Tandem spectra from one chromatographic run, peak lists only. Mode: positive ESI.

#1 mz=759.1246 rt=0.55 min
strong (>30%): 121.065 622.029
medium (5-30%): 138.091 623.032
weak (<5%): 122.069 624.032

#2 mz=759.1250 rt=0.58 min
strong (>30%): 121.065 622.029
medium (5-30%): 138.091 623.032
weak (<5%): 122.068 624.036

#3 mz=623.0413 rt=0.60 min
strong (>30%): 477.990 540.005
medium (5-30%): 331.953 393.970 413.980 415.974 455.986 475.994 541.007 558.017
weak (<5%): 351.965 457.985

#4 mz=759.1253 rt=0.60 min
strong (>30%): 121.064 622.028
medium (5-30%): 138.091 623.030
weak (<5%): 122.068 624.035

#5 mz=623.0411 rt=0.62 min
strong (>30%): 477.988 540.006 558.016
medium (5-30%): 331.954 351.960 393.970 413.976 415.973 455.987 457.986 475.994 541.010
weak (<5%): 289.943 353.956

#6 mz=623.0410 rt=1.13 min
strong (>30%): 477.990 540.005 558.016 623.032
medium (5-30%): 289.942 331.953 351.959 393.971 413.974 415.973 455.990 457.987 475.992 541.011
weak (<5%): 287.950 353.959 354.940 395.967 416.960 478.984 559.022 602.021

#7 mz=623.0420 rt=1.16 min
strong (>30%): 477.990 540.006 623.033
medium (5-30%): 125.993 331.953 393.972 413.977 415.970 455.986 457.986 475.995 541.002 558.017
weak (<5%): 291.937 311.947 351.959 478.991

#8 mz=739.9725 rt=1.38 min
strong (>30%): 622.029
medium (5-30%): 105.069 122.096 623.030 644.007
weak (<5%): 301.934 645.014

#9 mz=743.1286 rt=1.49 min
strong (>30%): 622.029
medium (5-30%): 105.071 122.097 623.031
weak (<5%): 169.073

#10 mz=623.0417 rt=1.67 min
strong (>30%): 477.989 540.007 558.017
medium (5-30%): 290.928 331.956 333.952 351.963 353.955 393.971 413.978 415.972 455.988 475.996 478.991 541.007

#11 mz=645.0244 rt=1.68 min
strong (>30%): 643.244
medium (5-30%): 339.894 502.792 645.023

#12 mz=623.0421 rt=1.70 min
strong (>30%): 540.005 623.033
medium (5-30%): 351.959 393.969 413.979 415.975 455.989 475.994 477.989 541.007 558.018
weak (<5%): 331.953 457.986

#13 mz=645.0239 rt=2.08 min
strong (>30%): 643.242
weak (<5%): 463.180 583.226

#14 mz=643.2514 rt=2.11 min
strong (>30%): 643.243
medium (5-30%): 330.109
weak (<5%): 229.061 240.073 249.082 300.103 321.101 423.146 445.212 454.002 463.176 481.191 583.238 584.227

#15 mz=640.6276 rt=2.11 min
strong (>30%): 330.105
medium (5-30%): 143.070 221.103 300.097 329.138 536.550 538.999 602.027

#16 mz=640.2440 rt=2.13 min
strong (>30%): 330.108
medium (5-30%): 90.978 143.071 203.089 221.100 331.111 622.028

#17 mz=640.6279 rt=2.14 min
strong (>30%): 330.108
medium (5-30%): 97.025 331.109 602.026

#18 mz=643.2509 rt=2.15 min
strong (>30%): 643.242
medium (5-30%): 330.109
weak (<5%): 143.064 175.029 233.808 249.082 300.096 321.096 331.113 332.100 423.147 463.188 583.214 589.771

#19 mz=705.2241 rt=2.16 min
strong (>30%): 539.165
medium (5-30%): 423.116 479.139 540.169 643.236 644.017 644.252
weak (<5%): 307.055 337.082 467.151 541.174 552.642 645.012 645.260

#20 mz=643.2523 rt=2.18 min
strong (>30%): 321.107 330.107
medium (5-30%): 226.956 229.065 300.092 319.066 331.110 423.150 436.001 463.188 523.199 583.225 625.226

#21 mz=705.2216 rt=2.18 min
strong (>30%): 539.166
medium (5-30%): 319.076 337.079 423.123 540.167 541.170 643.243 644.007 645.008
weak (<5%): 556.154 602.032 644.244 685.959

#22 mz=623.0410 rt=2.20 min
strong (>30%): 540.006 623.032
medium (5-30%): 85.028 97.028 143.070 203.092 393.970 413.976 415.971 455.987 475.993 477.992 541.010 558.015
weak (<5%): 185.082 289.947 331.952 333.952 351.959

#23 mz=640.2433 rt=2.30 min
strong (>30%): 330.108
medium (5-30%): 321.107 331.112 640.235
weak (<5%): 143.071 203.090 221.103 332.102 523.197 622.036

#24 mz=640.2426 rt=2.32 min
strong (>30%): 330.106
medium (5-30%): 143.070 203.091 221.103 321.102 331.110
weak (<5%): 185.084 539.169 602.031

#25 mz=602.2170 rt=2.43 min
strong (>30%): 602.210
medium (5-30%): 97.027 140.067 143.070 185.084 301.084 321.104 402.131 403.137 411.138 412.075 412.138 417.016 481.125 492.150 512.168 512.676
weak (<5%): 482.384

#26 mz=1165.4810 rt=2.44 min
strong (>30%): 221.102 383.157
medium (5-30%): 143.071 203.093 222.104 325.113 384.159 441.199 545.205 546.216
weak (<5%): 97.029 127.038 144.072 145.051 223.098 329.125 385.165 603.243 765.312 1052.221

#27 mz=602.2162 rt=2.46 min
strong (>30%): 321.102 402.127 411.131
medium (5-30%): 85.027 97.028 127.042 138.056 143.069 185.081 186.081 221.101 277.093 292.077 301.083 322.103 381.134 403.129 407.502 412.136 413.133 444.884 481.127 492.165 512.160 512.676 513.179 521.681 572.198 598.766
weak (<5%): 155.070

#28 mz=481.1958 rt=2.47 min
strong (>30%): 481.190
medium (5-30%): 261.094 421.165
weak (<5%): 220.063 347.047

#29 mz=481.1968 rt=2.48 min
strong (>30%): 261.095 481.190
medium (5-30%): 262.095
weak (<5%): 138.057 172.017 201.076 243.083 421.166 422.164

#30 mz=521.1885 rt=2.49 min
strong (>30%): 321.102 330.106 521.181
medium (5-30%): 113.060 127.038 168.065 204.087 230.072 240.082 249.079 258.086 271.072 283.077 292.090 300.098 301.084 322.099 331.108 350.120 411.133 420.239 431.153 481.127
weak (<5%): 217.120 432.007 451.995

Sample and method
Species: Homo sapiens
Mass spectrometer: maXis
Preparation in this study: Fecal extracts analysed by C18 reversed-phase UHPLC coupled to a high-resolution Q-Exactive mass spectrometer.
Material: feces
Clinical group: Crohn's disease
Dataset: IBD Severity Part 2 Human Samples
Keywords: Human, IBD, Fecal, Serum
